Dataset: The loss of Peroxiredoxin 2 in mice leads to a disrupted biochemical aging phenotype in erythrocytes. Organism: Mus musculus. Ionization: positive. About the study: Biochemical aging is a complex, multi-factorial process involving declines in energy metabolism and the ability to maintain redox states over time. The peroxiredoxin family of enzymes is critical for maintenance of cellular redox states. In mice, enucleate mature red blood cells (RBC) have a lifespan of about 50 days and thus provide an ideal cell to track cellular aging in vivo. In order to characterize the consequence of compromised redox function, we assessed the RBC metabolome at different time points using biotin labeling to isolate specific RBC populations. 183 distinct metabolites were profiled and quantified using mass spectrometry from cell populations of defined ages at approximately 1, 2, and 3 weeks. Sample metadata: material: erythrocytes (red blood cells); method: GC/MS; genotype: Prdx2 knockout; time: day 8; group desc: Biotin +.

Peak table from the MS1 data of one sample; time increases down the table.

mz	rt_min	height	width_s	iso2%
318.2	11.54	1.7e5	1	-
191.1	11.54	1.4e5	2	-
218.3	11.54	9.0e4	1	-
133.1	11.54	8.7e4	3	-
204.2	11.54	8.3e4	1	-
205.1	11.54	6.8e4	1	-
319.2	11.54	6.7e4	1	-
221.2	11.54	7.4e4	1	-
209.2	11.55	8.0e4	2	-
59.2	11.56	6.4e4	1	-
205.2	11.57	5.8e4	3	-
105.0	11.61	2.4e5	2	-
87.2	11.61	6.4e4	1	-
89.0	11.61	6.3e4	2	-
90.0	11.62	2.6e5	1	-
69.1	11.62	1.7e5	1	-
106.2	11.62	1.4e5	1	-
77.0	11.62	1.4e5	2	-
70.1	11.62	1.3e5	2	-
79.0	11.62	1.1e5	1	-
132.1	11.62	1.0e5	2	-
148.1	11.62	9.2e4	2	-
85.1	11.62	8.8e4	2	-
130.9	11.62	8.2e4	1	-
83.2	11.62	7.2e4	1	-
116.4	11.62	7.1e4	1	-
67.1	11.62	7.1e4	2	-
103.2	11.62	6.7e4	2	-
96.1	11.62	6.4e4	2	-
77.2	11.62	2.2e5	2	-
78.1	11.62	2.1e5	1	-
273.7	11.62	2.1e5	1	-
65.1	11.62	1.5e5	1	-
119.1	11.62	1.3e5	1	-
117.1	11.62	1.3e5	1	-
56.1	11.62	1.2e5	1	-
134.1	11.62	1.2e5	1	-
72.1	11.62	7.4e4	3	-
115.0	11.62	7.3e4	1	-
283.2	11.62	7.2e4	2	-
80.3	11.62	6.8e4	1	-
357.1	11.62	6.7e4	1	-
118.0	11.62	6.6e4	1	-
146.1	11.62	5.9e4	2	-
216.3	11.62	5.7e4	1	-
54.3	11.62	9.8e4	2	-
315.3	11.62	6.6e4	1	-
217.3	11.63	8.3e4	2	-
193.1	11.63	6.8e4	1	-
66.3	11.63	6.3e4	1	-
206.6	11.63	1.8e5	2	-
76.1	11.66	7.8e4	1	-
74.1	11.66	8.4e4	6	-
300.0	11.66	7.5e4	1	-
206.4	11.68	1.0e5	3	-
66.1	11.68	6.8e4	1	-
132.8	11.68	6.2e4	2	-
149.1	11.68	5.8e4	2	-
209.1	11.70	9.8e4	6	-
96.1	11.70	6.9e4	4	-
205.9	11.71	6.1e4	2	-
221.2	11.72	9.0e4	2	-
55.2	11.74	5.7e4	2	-
77.2	11.75	1.1e5	3	16
72.6	11.76	1.2e5	2	-
132.9	11.77	8.1e4	3	-
93.0	11.77	9.0e4	4	-
117.0	11.78	8.1e4	1	-
206.2	11.78	8.9e4	5	-
77.2	11.80	5.7e4	2	-
209.2	11.81	1.0e5	3	-
69.0	11.82	6.7e4	3	-
72.1	11.82	9.3e4	2	-
327.3	11.82	1.4e5	1	-
148.2	11.87	8.1e4	2	-
300.2	11.87	7.5e4	1	-
211.2	11.89	7.1e4	2	-
132.0	11.89	6.8e4	2	-
134.7	11.89	6.2e4	1	-
93.1	11.90	7.9e4	3	-
316.2	11.92	1.1e5	1	-
612.3	11.92	7.6e4	1	-
313.9	11.92	6.2e4	2	-
253.1	11.92	6.2e4	1	-
55.2	11.92	5.8e4	1	-
315.2	11.92	2.2e5	1	-
369.1	11.92	1.7e5	1	-
133.0	11.92	1.6e5	2	-
387.4	11.92	1.5e5	1	-
297.9	11.92	1.3e5	2	-
209.2	11.92	1.1e5	2	-
227.2	11.92	1.0e5	1	-
77.0	11.92	9.8e4	4	-
217.3	11.92	9.2e4	2	-
243.2	11.92	8.2e4	2	-
285.2	11.92	8.0e4	1	-
193.0	11.92	6.6e4	1	-
72.3	11.93	1.3e5	1	-
283.2	11.93	5.7e4	1	-
208.1	11.94	1.5e5	10	-
95.1	11.94	5.8e4	1	-
205.3	11.94	6.3e4	3	-
71.1	11.96	5.7e4	1	-
206.5	11.98	1.4e5	3	-
205.7	11.98	6.6e4	3	-
69.1	11.99	6.0e4	1	-
148.1	12.00	8.2e4	2	-
221.2	12.00	8.2e4	1	-
226.9	12.01	1.4e5	1	-
211.0	12.01	1.1e5	1	-
243.3	12.01	9.7e4	2	-
315.3	12.01	6.8e4	2	-
72.4	12.01	1.8e5	2	-
299.2	12.01	1.7e5	2	-
191.1	12.01	1.2e5	2	-
300.1	12.01	1.1e5	1	-
96.1	12.01	9.3e4	1	-
342.2	12.01	9.2e4	2	-
217.1	12.01	8.5e4	1	-
243.0	12.01	7.0e4	1	-
314.1	12.01	6.1e4	2	-
225.1	12.01	5.8e4	2	-
227.2	12.02	1.0e5	1	-
204.1	12.02	6.1e4	1	-
282.1	12.02	6.0e4	2	-
206.3	12.02	9.4e4	3	-
77.1	12.04	1.1e5	4	-
93.0	12.04	9.3e4	3	-
68.1	12.04	6.9e4	1	-
80.9	12.04	1.3e5	2	-
79.1	12.04	8.2e4	1	-
149.1	12.04	7.5e4	3	-
337.1	12.04	6.7e4	1	-
146.7	12.04	1.3e5	2	-
339.1	12.06	1.5e5	3	-
74.1	12.06	1.5e5	3	-
130.0	12.06	5.7e4	1	-
129.2	12.06	2.4e5	1	-
339.5	12.06	2.4e5	1	19
128.7	12.06	2.2e5	2	-
144.9	12.06	1.5e5	1	-
69.1	12.06	1.4e5	1	-
67.1	12.06	1.3e5	1	-
116.5	12.06	1.3e5	1	-
96.1	12.06	1.2e5	3	-
132.2	12.06	1.1e5	1	-
82.1	12.06	9.4e4	2	-
95.1	12.06	8.9e4	3	-
81.2	12.06	8.7e4	3	-
97.2	12.06	8.7e4	1	-
83.1	12.06	8.7e4	1	-
131.1	12.06	7.7e4	4	-
98.1	12.06	6.5e4	2	-
123.5	12.06	6.1e4	2	-
66.2	12.06	6.0e4	3	-
56.1	12.06	7.7e4	1	-
57.2	12.06	5.8e4	2	-
133.2	12.07	8.9e4	3	-
206.1	12.08	6.6e4	1	-
72.3	12.09	9.0e4	3	-
74.3	12.09	8.7e4	2	-
146.7	12.11	1.1e5	1	-
74.7	12.13	1.4e5	2	-
206.4	12.14	1.3e5	4	-
131.1	12.15	2.4e5	2	-
74.2	12.15	2.3e5	1	-
72.0	12.15	1.3e5	2	-
313.3	12.15	9.3e4	1	-
143.4	12.15	8.6e4	2	-
201.3	12.15	8.2e4	2	-
356.4	12.15	7.0e4	1	-
83.2	12.15	6.1e4	2	-
133.1	12.15	1.9e5	2	-
57.1	12.15	1.7e5	1	-
69.1	12.15	1.5e5	1	-
146.3	12.15	1.4e5	2	-
130.2	12.15	1.2e5	1	-
95.1	12.15	9.7e4	1	-
67.1	12.15	7.8e4	1	-
56.1	12.15	7.7e4	1	-
97.1	12.15	7.5e4	1	-
71.1	12.15	6.5e4	2	-
61.1	12.15	6.3e4	1	-
59.1	12.15	5.7e4	2	-
96.2	12.16	8.7e4	2	-
144.4	12.16	8.6e4	1	-
68.8	12.16	6.8e4	3	-
148.1	12.17	8.7e4	3	-
191.0	12.18	8.7e4	3	-
93.2	12.18	5.8e4	2	-
209.1	12.19	1.1e5	2	-
299.2	12.19	8.1e4	3	-
116.3	12.19	7.7e4	1	-
93.0	12.21	9.0e4	2	-
96.0	12.24	9.2e4	5	-
206.5	12.24	1.1e5	1	-
149.1	12.24	6.6e4	2	-
221.2	12.24	6.0e4	1	-
54.2	12.25	6.6e4	1	-
146.2	12.26	8.4e4	4	-
